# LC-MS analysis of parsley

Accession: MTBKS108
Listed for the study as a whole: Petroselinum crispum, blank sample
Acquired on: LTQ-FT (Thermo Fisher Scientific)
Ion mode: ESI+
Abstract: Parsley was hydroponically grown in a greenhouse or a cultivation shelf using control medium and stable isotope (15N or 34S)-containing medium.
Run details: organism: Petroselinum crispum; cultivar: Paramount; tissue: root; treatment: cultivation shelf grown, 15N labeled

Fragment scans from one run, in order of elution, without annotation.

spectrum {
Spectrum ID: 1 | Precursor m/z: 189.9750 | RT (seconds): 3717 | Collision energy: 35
129.1068 | 999
}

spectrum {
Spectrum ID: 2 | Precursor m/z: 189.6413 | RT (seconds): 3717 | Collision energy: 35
171.7816 | 67
171.0031 | 926
161.0590 | 399
147.1064 | 498
142.9951 | 260
134.0076 | 67
133.2126 | 93
130.2856 | 61
129.0031 | 999
128.0800 | 167
117.8720 | 108
94.9540 | 54
}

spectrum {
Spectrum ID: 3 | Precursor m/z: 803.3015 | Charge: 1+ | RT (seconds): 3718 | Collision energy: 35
785.3550 | 61
727.2856 | 93
726.4431 | 29
673.3125 | 503
672.4134 | 155
655.3105 | 999
654.3257 | 155
597.2976 | 59
579.3204 | 110
578.6722 | 30
}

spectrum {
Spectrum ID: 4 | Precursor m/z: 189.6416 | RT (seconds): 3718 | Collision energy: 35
171.0141 | 484
161.8002 | 47
160.9358 | 399
147.0217 | 466
144.9861 | 179
142.9882 | 152
142.1227 | 58
135.0135 | 55
133.9264 | 54
128.9436 | 999
127.6095 | 64
119.2008 | 214
86.8483 | 87
}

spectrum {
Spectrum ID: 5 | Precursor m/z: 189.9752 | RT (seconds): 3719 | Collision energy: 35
172.7628 | 241
171.1280 | 357
148.9320 | 315
148.1270 | 428
146.8596 | 999
133.2316 | 240
129.1276 | 595
127.9729 | 240
118.1553 | 193
}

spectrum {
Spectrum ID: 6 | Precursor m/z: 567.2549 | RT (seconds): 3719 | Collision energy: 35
549.1279 | 999
491.3654 | 176
463.2394 | 350
437.2820 | 992
387.2617 | 334
269.1722 | 108
259.1336 | 210
249.2129 | 158
234.9651 | 297
165.0029 | 179
}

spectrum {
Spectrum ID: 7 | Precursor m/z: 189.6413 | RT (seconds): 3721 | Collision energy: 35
174.1252 | 168
170.8146 | 97
161.1586 | 526
155.9161 | 156
154.8629 | 121
153.2833 | 121
147.0867 | 999
145.1319 | 120
143.2673 | 134
129.0284 | 792
128.2306 | 389
127.0833 | 85
117.0015 | 180
}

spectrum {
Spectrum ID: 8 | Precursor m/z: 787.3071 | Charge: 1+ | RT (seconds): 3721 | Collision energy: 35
769.3575 | 176
768.5080 | 69
711.3883 | 56
657.3195 | 999
656.6170 | 408
639.4141 | 97
581.3217 | 62
529.3407 | 204
528.5499 | 65
511.2947 | 270
510.2098 | 75
493.3672 | 175
492.4005 | 59
423.3119 | 30
381.2056 | 260
380.2438 | 64
363.1931 | 49
277.2174 | 139
}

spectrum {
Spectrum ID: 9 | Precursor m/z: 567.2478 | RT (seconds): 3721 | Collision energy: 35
549.0626 | 114
539.3917 | 186
538.6581 | 94
535.5457 | 102
534.9265 | 333
523.2451 | 207
507.2712 | 125
491.0700 | 402
437.2011 | 999
419.1876 | 186
398.9748 | 206
387.2099 | 135
372.3438 | 166
371.0381 | 196
343.3394 | 207
305.3443 | 73
261.0730 | 176
235.0138 | 177
}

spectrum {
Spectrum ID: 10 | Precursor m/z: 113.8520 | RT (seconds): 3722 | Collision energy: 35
94.8766 | 999
84.7887 | 987
}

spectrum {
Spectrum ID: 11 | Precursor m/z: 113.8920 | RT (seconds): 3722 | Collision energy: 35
95.9887 | 583
83.9617 | 443
72.8928 | 999
70.0999 | 334
}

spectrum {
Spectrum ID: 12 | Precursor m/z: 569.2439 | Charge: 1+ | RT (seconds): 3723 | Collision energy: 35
552.3559 | 26
551.2404 | 999
533.3797 | 31
523.3770 | 27
507.4424 | 27
493.3651 | 23
475.3157 | 113
439.0262 | 46
421.2640 | 196
405.2705 | 116
403.2822 | 196
317.3135 | 72
277.1027 | 50
275.1608 | 76
273.1981 | 62
241.2289 | 27
235.0664 | 39
181.0899 | 60
}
